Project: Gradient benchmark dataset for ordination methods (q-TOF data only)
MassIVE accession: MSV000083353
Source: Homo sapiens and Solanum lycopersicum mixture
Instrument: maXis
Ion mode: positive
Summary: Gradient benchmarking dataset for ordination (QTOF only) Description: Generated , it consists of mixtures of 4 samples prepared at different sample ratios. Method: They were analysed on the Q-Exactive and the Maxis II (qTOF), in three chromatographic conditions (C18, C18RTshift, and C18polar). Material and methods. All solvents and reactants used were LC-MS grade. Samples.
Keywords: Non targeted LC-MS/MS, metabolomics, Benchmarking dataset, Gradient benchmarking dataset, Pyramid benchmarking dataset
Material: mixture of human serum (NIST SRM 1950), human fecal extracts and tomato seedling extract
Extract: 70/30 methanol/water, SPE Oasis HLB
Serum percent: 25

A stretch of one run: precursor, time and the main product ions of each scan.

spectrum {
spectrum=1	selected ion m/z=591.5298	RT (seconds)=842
Product m/z	RelativeIntensity
107.083	148
109.101	100
119.086	53
131.083	49
133.095	71
135.115	94
137.132	78
145.100	45
149.130	125
159.120	110
161.130	72
163.148	95
165.127	60
173.131	159
187.154	93
201.168	72
233.230	89
239.237	153
240.246	53
243.210	169
244.219	101
257.247	96
261.223	584
262.227	111
263.228	44
279.232	75
310.316	46
313.237	113
313.274	999
314.280	169
315.274	49
317.245	87
335.258	536
336.265	126
573.477	123
589.554	63
}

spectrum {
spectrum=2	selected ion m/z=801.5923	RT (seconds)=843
Product m/z	RelativeIntensity
91.044	52
95.079	45
147.121	51
185.046	54
243.071	50
299.148	82
500.339	42
521.307	999
522.315	207
523.344	112
}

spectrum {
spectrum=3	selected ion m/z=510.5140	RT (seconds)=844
Product m/z	RelativeIntensity
155.143	41
196.206	153
208.207	999
209.177	44
209.208	155
224.240	66
226.215	95
227.217	71
236.237	579
237.240	108
256.265	72
264.266	244
265.270	67
282.284	46
283.271	54
}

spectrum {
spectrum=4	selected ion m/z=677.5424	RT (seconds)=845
Product m/z	RelativeIntensity
97.104	61
128.030	252
163.150	61
185.048	61
237.106	95
301.250	67
348.249	239
373.283	79
374.289	68
377.252	61
401.270	65
417.277	126
418.280	65
435.282	999
436.285	275
544.477	93
572.474	78
590.476	829
591.469	272
615.493	103
659.491	218
660.496	79
675.403	67
675.523	75
}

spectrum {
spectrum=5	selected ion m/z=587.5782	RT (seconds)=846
Product m/z	RelativeIntensity
111.046	178
231.179	171
261.225	236
279.208	182
313.271	178
335.259	305
349.978	207
493.989	189
558.018	999
586.054	505
}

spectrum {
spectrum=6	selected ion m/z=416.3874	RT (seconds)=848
Product m/z	RelativeIntensity
119.086	76
123.079	62
150.071	148
151.076	999
152.080	121
177.092	85
191.107	272
205.122	65
}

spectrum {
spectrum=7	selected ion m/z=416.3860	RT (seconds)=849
Product m/z	RelativeIntensity
150.068	243
151.076	999
152.081	185
177.092	80
191.106	299
}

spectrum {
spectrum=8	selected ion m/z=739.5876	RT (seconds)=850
Product m/z	RelativeIntensity
129.053	98
306.271	133
307.282	175
461.289	999
462.297	229
637.524	224
737.515	160
}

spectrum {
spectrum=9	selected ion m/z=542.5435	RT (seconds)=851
Product m/z	RelativeIntensity
111.121	98
135.113	63
161.098	68
187.112	59
218.972	64
235.243	70
236.985	112
237.990	88
240.271	361
251.000	225
252.268	885
253.275	154
256.264	187
257.267	103
264.978	73
265.997	65
269.992	62
270.218	77
270.280	859
271.285	189
272.258	220
273.265	71
283.266	77
284.292	75
286.998	75
301.021	60
311.287	174
464.257	65
476.494	63
506.492	181
507.527	64
513.272	82
524.503	999
525.503	237
526.524	63
540.539	158
}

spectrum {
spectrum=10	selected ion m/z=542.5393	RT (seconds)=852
Product m/z	RelativeIntensity
95.082	49
109.099	62
123.119	44
135.118	41
240.270	133
252.270	647
253.274	102
270.279	999
271.283	153
272.259	263
283.266	40
288.291	71
506.498	159
507.496	50
524.502	793
525.506	224
540.533	72
}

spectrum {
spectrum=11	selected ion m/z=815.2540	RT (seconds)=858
Product m/z	RelativeIntensity
149.041	91
167.056	619
221.058	76
225.041	339
239.095	839
240.099	193
241.091	76
281.050	135
282.056	90
284.971	58
285.012	276
286.017	98
287.009	56
299.062	683
300.064	162
301.057	95
344.974	314
345.978	88
355.018	79
355.069	999
356.069	340
357.068	162
359.026	374
360.027	141
361.024	107
362.032	68
373.079	150
415.037	277
416.045	68
417.033	70
418.993	133
420.002	60
429.084	122
489.049	71
563.384	47
}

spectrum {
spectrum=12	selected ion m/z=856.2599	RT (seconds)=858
Product m/z	RelativeIntensity
167.056	154
223.065	255
224.064	102
225.046	228
226.043	125
227.040	84
239.093	104
285.011	213
286.013	131
287.007	142
299.062	393
300.064	369
301.064	458
302.057	113
305.016	82
355.070	787
356.069	589
357.069	999
358.070	561
359.028	283
359.067	193
360.032	258
361.032	362
362.032	119
363.026	101
371.102	204
372.101	160
373.099	343
374.098	139
375.084	128
429.085	117
430.094	179
431.088	128
432.089	146
433.087	79
447.122	80
}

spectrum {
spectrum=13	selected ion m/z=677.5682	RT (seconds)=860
Product m/z	RelativeIntensity
125.019	47
321.238	104
323.253	67
377.210	44
377.265	999
378.273	155
401.264	78
403.283	52
575.502	47
675.521	153
}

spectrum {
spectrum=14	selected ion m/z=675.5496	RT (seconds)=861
Product m/z	RelativeIntensity
125.019	95
190.908	43
277.250	114
278.250	46
321.240	355
377.189	70
377.264	999
378.267	156
379.270	52
403.316	41
573.498	42
574.494	42
672.528	114
673.513	133
}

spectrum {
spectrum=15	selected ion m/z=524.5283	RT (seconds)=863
Product m/z	RelativeIntensity
252.269	150
264.268	999
265.274	221
282.277	267
283.279	49
}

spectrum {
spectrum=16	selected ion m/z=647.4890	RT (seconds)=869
Product m/z	RelativeIntensity
120.090	249
148.090	221
161.135	308
235.054	365
291.115	605
347.176	999
365.187	314
385.233	456
403.251	252
423.202	232
441.293	772
644.517	218
645.540	269
}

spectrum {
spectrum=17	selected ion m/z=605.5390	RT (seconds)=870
Product m/z	RelativeIntensity
303.270	123
323.257	999
324.106	89
324.260	211
602.499	92
603.392	126
}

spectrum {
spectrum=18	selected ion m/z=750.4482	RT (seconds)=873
Product m/z	RelativeIntensity
403.275	64
619.407	43
619.459	41
694.377	42
709.382	999
710.290	49
710.385	455
711.385	623
712.373	127
}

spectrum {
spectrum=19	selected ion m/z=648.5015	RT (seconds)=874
Product m/z	RelativeIntensity
147.118	596
189.164	290
190.163	89
291.116	563
292.119	141
347.176	990
348.182	183
385.226	161
403.240	141
404.247	250
405.249	74
441.201	72
441.292	999
442.293	290
459.312	77
591.398	245
592.408	73
}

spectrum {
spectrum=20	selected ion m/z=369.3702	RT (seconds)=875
Product m/z	RelativeIntensity
81.057	61
91.054	90
93.069	165
95.085	273
105.068	257
107.084	159
108.093	68
109.101	379
110.103	65
119.084	345
121.101	184
123.114	133
130.077	67
131.084	97
133.102	300
135.118	245
145.099	220
147.117	999
149.130	145
159.116	67
161.133	621
162.132	58
163.144	179
173.134	147
175.151	499
176.151	55
179.177	67
189.163	82
193.191	53
201.167	96
215.179	257
217.198	57
229.196	115
243.210	174
245.223	64
259.241	65
}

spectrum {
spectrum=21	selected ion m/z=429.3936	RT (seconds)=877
Product m/z	RelativeIntensity
136.087	45
149.094	117
163.113	138
164.083	179
165.091	999
166.093	116
173.138	45
175.112	62
177.091	142
187.114	61
191.105	120
201.128	50
205.121	229
219.140	74
233.154	71
}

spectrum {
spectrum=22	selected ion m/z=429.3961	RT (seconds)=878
Product m/z	RelativeIntensity
137.096	72
149.097	101
163.113	104
164.084	149
165.091	999
166.095	115
175.112	46
177.092	137
187.112	46
191.107	150
205.124	170
219.138	65
}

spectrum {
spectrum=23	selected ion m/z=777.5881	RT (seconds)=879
Product m/z	RelativeIntensity
95.090	218
176.137	208
313.264	220
356.073	210
459.365	191
497.317	939
498.311	431
521.312	999
522.317	355
}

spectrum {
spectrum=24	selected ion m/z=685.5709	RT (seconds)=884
Product m/z	RelativeIntensity
93.070	208
95.086	341
117.957	225
123.118	211
147.115	246
159.118	211
163.146	281
318.249	268
321.236	406
323.259	999
324.259	338
331.267	241
385.265	363
386.294	219
403.269	216
573.491	666
623.511	314
625.518	401
626.513	230
682.508	549
683.506	731
}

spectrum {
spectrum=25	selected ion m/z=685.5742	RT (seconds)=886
Product m/z	RelativeIntensity
97.106	133
179.143	196
321.241	430
322.245	186
323.257	410
355.192	123
385.275	316
401.271	168
402.271	315
573.471	194
623.523	201
625.523	254
626.513	137
682.517	278
683.526	999
}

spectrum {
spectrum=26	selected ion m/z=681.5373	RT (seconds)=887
Product m/z	RelativeIntensity
123.118	40
401.267	999
402.266	236
403.267	52
}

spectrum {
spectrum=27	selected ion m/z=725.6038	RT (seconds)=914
Product m/z	RelativeIntensity
148.997	999
363.289	405
364.292	275
597.486	426
685.427	438
686.419	225
723.489	379
}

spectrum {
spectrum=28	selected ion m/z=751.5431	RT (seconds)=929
Product m/z	RelativeIntensity
401.196	41
401.266	496
402.270	111
403.281	50
683.519	999
684.525	490
685.520	126
693.347	43
709.378	97
710.377	59
711.380	42
}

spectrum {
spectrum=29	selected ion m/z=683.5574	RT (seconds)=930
Product m/z	RelativeIntensity
401.211	53
401.267	999
402.272	240
403.275	90
}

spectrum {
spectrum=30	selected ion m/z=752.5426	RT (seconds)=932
Product m/z	RelativeIntensity
401.267	790
402.271	231
683.520	999
684.533	390
685.530	118
709.381	52
}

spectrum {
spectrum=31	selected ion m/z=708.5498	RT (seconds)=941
Product m/z	RelativeIntensity
439.203	192
495.268	999
496.272	250
497.272	53
551.330	860
552.335	270
595.466	40
607.391	845
608.396	340
609.394	94
663.456	464
664.456	283
665.467	65
}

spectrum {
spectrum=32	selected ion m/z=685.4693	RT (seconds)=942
Product m/z	RelativeIntensity
685.275	14
685.436	999
}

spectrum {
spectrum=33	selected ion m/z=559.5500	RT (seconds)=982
Product m/z	RelativeIntensity
184.979	999
239.986	857
}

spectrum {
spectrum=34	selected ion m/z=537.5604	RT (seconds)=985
Product m/z	RelativeIntensity
256.267	117
281.295	177
282.279	999
283.278	157
299.307	228
311.292	86
}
